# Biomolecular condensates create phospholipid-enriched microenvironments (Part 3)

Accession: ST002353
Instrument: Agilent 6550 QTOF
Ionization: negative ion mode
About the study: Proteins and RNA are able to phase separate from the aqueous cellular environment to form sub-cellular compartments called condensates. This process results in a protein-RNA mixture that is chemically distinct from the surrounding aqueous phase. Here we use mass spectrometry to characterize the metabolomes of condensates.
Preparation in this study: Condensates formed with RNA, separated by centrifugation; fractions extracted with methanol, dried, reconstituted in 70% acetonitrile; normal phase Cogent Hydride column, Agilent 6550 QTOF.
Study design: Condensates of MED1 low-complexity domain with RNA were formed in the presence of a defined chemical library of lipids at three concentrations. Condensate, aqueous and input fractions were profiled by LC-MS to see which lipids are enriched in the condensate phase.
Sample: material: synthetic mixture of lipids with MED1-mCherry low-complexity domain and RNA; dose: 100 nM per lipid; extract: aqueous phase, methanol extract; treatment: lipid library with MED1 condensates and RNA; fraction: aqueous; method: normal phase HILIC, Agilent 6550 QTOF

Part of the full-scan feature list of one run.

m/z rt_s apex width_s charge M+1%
403.067 570 7.0e5 16 1 14
365.065 570 6.2e4 25 - -
653.108 571 4.4e4 10 - -
305.102 572 2.5e7 29 1 22
611.205 572 5.7e5 13 1 27
273.073 572 3.1e5 26 1 12
665.121 572 4.6e4 13 - -
633.187 573 1.7e5 11 1 27
405.024 573 1.5e5 15 1 25
303.206 573 5.1e4 6 - -
191.020 574 3.2e5 10 - -
418.031 576 4.7e4 24 - -
589.160 577 7.0e4 11 - -
359.035 578 2.2e5 13 1 14
261.074 580 9.0e6 14 1 11
339.050 581 9.0e4 13 - -
321.038 582 6.2e4 14 - -
619.171 582 4.2e4 10 - -
389.051 586 2.1e5 11 1 15
145.039 586 1.9e5 10 - -
605.156 586 6.4e4 9 - -
453.999 586 5.2e4 12 - -
291.085 587 1.4e7 12 1 11
343.997 587 2.6e5 12 1 17
292.892 587 1.1e5 13 - -
351.050 587 1.1e5 10 1 18
310.902 587 8.6e4 14 - -
313.065 587 7.8e4 10 - -
369.061 588 8.9e4 10 - -
203.067 590 7.4e4 21 - -
604.178 591 8.3e4 12 - -
388.067 594 2.6e5 14 - -
290.101 595 2.2e7 13 - -
215.068 595 1.6e6 13 1 8
581.206 595 4.5e5 9 1 26
603.187 595 1.7e5 10 - -
368.076 595 1.4e5 13 - -
246.109 595 7.8e4 11 - -
390.025 595 6.1e4 11 - -
350.066 595 5.5e4 13 - -
312.081 596 7.1e4 15 - -
634.125 598 7.4e4 9 - -
635.120 598 7.4e4 11 - -
74.025 599 6.5e4 13 - -
343.021 600 1.4e5 9 - -
288.998 604 4.0e4 12 - -
307.080 605 3.6e6 9 1 11
233.078 605 1.6e5 9 - -
157.098 605 1.2e5 10 - -
201.088 605 9.8e4 10 - -
385.056 605 8.3e4 10 - -
98.965 607 5.8e4 11 - -
405.071 608 2.1e5 10 1 14
176.943 608 1.5e5 11 - -
447.029 608 5.0e4 13 - -
359.019 608 4.2e4 16 - -
327.080 609 5.3e4 17 - -
232.925 609 4.4e5 18 - -
310.902 609 1.0e5 16 1 24
453.999 609 4.5e4 13 - -
170.082 609 4.4e4 16 - -
319.115 610 1.7e5 19 - -
292.892 610 1.3e5 16 - -
246.940 610 1.1e5 18 - -
292.946 610 8.3e4 19 - -
233.925 610 7.4e4 18 - -
234.922 611 7.2e4 18 - -
169.018 612 5.7e4 174 - -
131.035 612 4.0e4 20 - -
238.892 614 1.9e5 35 - -
343.997 616 3.1e5 29 1 16
351.050 617 2.3e5 13 1 18
369.061 617 2.1e5 12 1 16
333.039 617 5.5e4 13 - -
389.051 618 2.8e5 11 1 13
391.009 620 1.1e5 11 - -
919.207 622 1.2e5 5 1 57
156.023 622 9.8e4 8 - -
605.146 623 7.7e5 7 1 37
313.054 623 7.5e5 8 1 24
418.964 623 5.3e4 9 - -
664.191 626 1.3e5 6 - -
145.039 629 6.5e5 18 - -
123.044 629 1.3e5 17 - -
145.540 629 9.1e4 17 - -
117.019 632 1.9e5 6 - -
171.067 632 1.3e5 6 - -
319.115 632 1.2e5 6 - -
241.145 632 8.3e4 6 - -
293.176 632 8.1e4 4 - -
180.088 632 7.1e4 6 - -
239.129 632 5.5e4 4 - -
115.921 632 4.4e4 4 - -
313.065 633 6.3e5 8 1 13
141.017 633 1.2e5 7 - -
98.972 633 7.8e4 5 - -
680.169 634 1.6e5 6 - -
217.003 635 1.1e5 6 - -
351.012 635 1.0e5 6 - -
972.260 635 7.0e4 4 - -
